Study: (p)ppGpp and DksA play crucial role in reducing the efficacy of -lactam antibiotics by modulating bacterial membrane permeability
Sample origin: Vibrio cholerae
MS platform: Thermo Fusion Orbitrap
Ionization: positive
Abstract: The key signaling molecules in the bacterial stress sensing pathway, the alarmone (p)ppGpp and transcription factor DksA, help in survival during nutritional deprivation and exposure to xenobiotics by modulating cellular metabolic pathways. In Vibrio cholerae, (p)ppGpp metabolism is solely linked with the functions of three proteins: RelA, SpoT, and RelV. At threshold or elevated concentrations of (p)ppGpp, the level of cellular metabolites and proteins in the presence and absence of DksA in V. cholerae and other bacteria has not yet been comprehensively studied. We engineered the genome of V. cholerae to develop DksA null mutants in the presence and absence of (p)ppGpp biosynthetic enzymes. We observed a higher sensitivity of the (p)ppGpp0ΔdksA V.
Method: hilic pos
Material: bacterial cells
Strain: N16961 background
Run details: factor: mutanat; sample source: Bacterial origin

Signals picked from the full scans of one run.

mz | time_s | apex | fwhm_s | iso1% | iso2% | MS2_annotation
668.074 | 50 | 9.1e4 | 7 | - | - |
492.324 | 52 | 1.1e6 | 7 | 30 | 5 |
603.404 | 52 | 6.2e5 | 5 | 36 | - |
475.297 | 52 | 3.7e5 | 5 | 32 | - | C28H44O4P+
533.350 | 52 | 3.1e5 | 5 | - | - |
417.126 | 52 | 2.0e5 | 5 | - | - |
343.074 | 52 | 2.0e5 | 5 | - | - |
663.454 | 52 | 6.3e4 | 7 | - | - |
504.324 | 54 | 3.4e6 | 7 | 31 | 5 |
545.351 | 54 | 1.0e6 | 7 | 32 | - |
532.355 | 54 | 4.0e5 | 5 | - | - |
525.253 | 54 | 3.9e5 | 7 | 29 | - |
487.297 | 54 | 2.3e5 | 7 | 31 | - |
460.294 | 54 | 2.0e5 | 5 | - | - |
336.311 | 54 | 2.0e5 | 7 | 20 | - |
403.111 | 54 | 2.0e5 | 5 | - | - |
416.268 | 54 | 1.9e5 | 5 | - | - |
380.337 | 54 | 1.3e5 | 11 | - | - |
389.095 | 54 | 1.1e5 | 7 | - | - |
488.325 | 54 | 1.1e5 | 7 | - | - |
364.342 | 54 | 8.5e4 | 7 | - | - |
444.299 | 54 | 8.4e4 | 7 | - | - |
481.223 | 54 | 8.0e4 | 5 | - | - |
785.473 | 56 | 4.9e5 | 7 | 42 | - |
792.575 | 56 | 3.3e5 | 7 | 43 | 10 | PG 36:2, C42H79O10P [M+NH4]+
424.363 | 56 | 7.8e4 | 7 | - | - |
732.518 | 56 | 6.6e4 | 7 | - | - |
468.390 | 56 | 6.2e4 | 7 | - | - |
738.528 | 58 | 1.2e7 | 7 | 42 | 10 | PG 32:1, C38H73O10P [M+NH4]+
764.544 | 58 | 5.7e6 | 7 | 45 | 16 | PG 34:2, C40H75O10P [M+NH4]+
549.488 | 58 | 4.5e6 | 9 | 39 | 8 | C35H65O4+
736.513 | 58 | 3.7e6 | 7 | 42 | - | PG 32:2, C38H71O10P [M+NH4]+
712.513 | 58 | 1.6e6 | 9 | 38 | 9 |
575.504 | 58 | 1.6e6 | 7 | 40 | 4 |
721.502 | 58 | 1.2e6 | 7 | 39 | 10 | C38H73O10P [M+H]+
547.472 | 58 | 1.2e6 | 9 | 37 | - |
759.457 | 58 | 8.8e5 | 9 | 44 | 10 |
747.517 | 58 | 4.3e5 | 7 | 42 | - | C40H76O10P+
719.486 | 58 | 3.0e5 | 7 | 42 | - |
577.519 | 58 | 2.5e5 | 7 | 43 | - |
757.442 | 58 | 2.2e5 | 9 | 45 | - |
779.554 | 58 | 1.8e5 | 7 | 47 | - | C40H80N2O10P+
695.486 | 58 | 1.6e5 | 7 | - | - |
778.560 | 58 | 1.2e5 | 7 | - | - |
805.570 | 58 | 8.0e4 | 7 | - | - |
706.503 | 58 | 6.7e4 | 7 | 43 | - |
603.535 | 58 | 6.3e4 | 7 | 37 | - |
743.484 | 58 | 6.3e4 | 9 | - | - |
523.472 | 59 | 7.3e5 | 9 | 37 | 7 | C33H63O4+
710.497 | 59 | 7.1e5 | 9 | 40 | - | PG 30:1, C36H69O10P [M+NH4]+
521.457 | 59 | 3.0e5 | 7 | 34 | - |
680.480 | 59 | 1.0e5 | 7 | 47 | - |
733.442 | 59 | 9.2e4 | 11 | 42 | - |
684.481 | 59 | 8.6e4 | 7 | - | - | PG 28:0, C34H67O10P [M+NH4]+
372.293 | 59 | 7.5e4 | 7 | - | - |
315.253 | 61 | 6.3e5 | 5 | - | - | C18H35O4+
332.280 | 61 | 1.8e5 | 5 | - | - |
654.332 | 61 | 1.3e5 | 7 | - | - |
344.262 | 61 | 9.9e4 | 7 | - | - |
485.290 | 63 | 1.1e6 | 7 | 29 | - |
543.343 | 63 | 8.2e5 | 5 | 33 | - |
540.535 | 63 | 7.6e5 | 9 | 39 | - | C34H70NO3+
568.566 | 63 | 2.5e5 | 9 | 36 | - |
308.295 | 63 | 2.0e5 | 5 | - | - |
310.311 | 63 | 1.4e5 | 7 | - | - |
583.377 | 63 | 6.4e4 | 9 | 84 | - |
284.295 | 63 | 6.1e4 | 11 | - | - |
312.326 | 63 | 6.0e4 | 7 | - | - |
393.286 | 65 | 1.4e8 | 9 | 23 | 3 |
376.260 | 65 | 2.9e7 | 9 | 22 | 2 | C21H34N3O3+
768.538 | 65 | 2.2e7 | 5 | 48 | 12 |
502.316 | 65 | 3.6e6 | 9 | 31 | - | C29H44NO6+
751.511 | 65 | 2.4e6 | 5 | 45 | 11 |
523.246 | 65 | 1.7e6 | 7 | 27 | - |
512.504 | 65 | 1.3e6 | 9 | 32 | 5 | C32H66NO3+
486.379 | 65 | 9.5e5 | 7 | 29 | - |
484.472 | 65 | 5.7e5 | 7 | 33 | - | C30H62NO3+
502.244 | 65 | 5.6e5 | 7 | 37 | - |
456.441 | 65 | 3.7e5 | 7 | 26 | - |
392.255 | 65 | 3.5e5 | 7 | - | - |
409.281 | 65 | 2.7e5 | 7 | - | - |
377.257 | 65 | 2.5e5 | 9 | - | - |
773.493 | 65 | 2.4e5 | 5 | - | - |
427.247 | 65 | 2.2e5 | 7 | - | - |
452.395 | 65 | 2.2e5 | 5 | - | - |
514.301 | 65 | 2.2e5 | 7 | - | - |
297.196 | 65 | 2.2e5 | 5 | - | - |
391.223 | 65 | 2.1e5 | 7 | - | - |
395.365 | 65 | 2.0e5 | 5 | - | - |
539.240 | 65 | 1.8e5 | 7 | - | - |
325.228 | 65 | 1.8e5 | 7 | - | - |
524.335 | 65 | 1.7e5 | 7 | - | - |
408.368 | 65 | 1.3e5 | 11 | - | - |
407.301 | 65 | 1.0e5 | 9 | - | - |
596.598 | 65 | 9.3e4 | 11 | 50 | - |
517.350 | 65 | 9.0e4 | 5 | - | - |
690.507 | 65 | 7.4e4 | 9 | 34 | - |
432.238 | 66 | 2.4e7 | 7 | 26 | 4 |
415.212 | 66 | 1.4e7 | 7 | 29 | 4 |
453.168 | 66 | 1.2e7 | 9 | 25 | 6 |
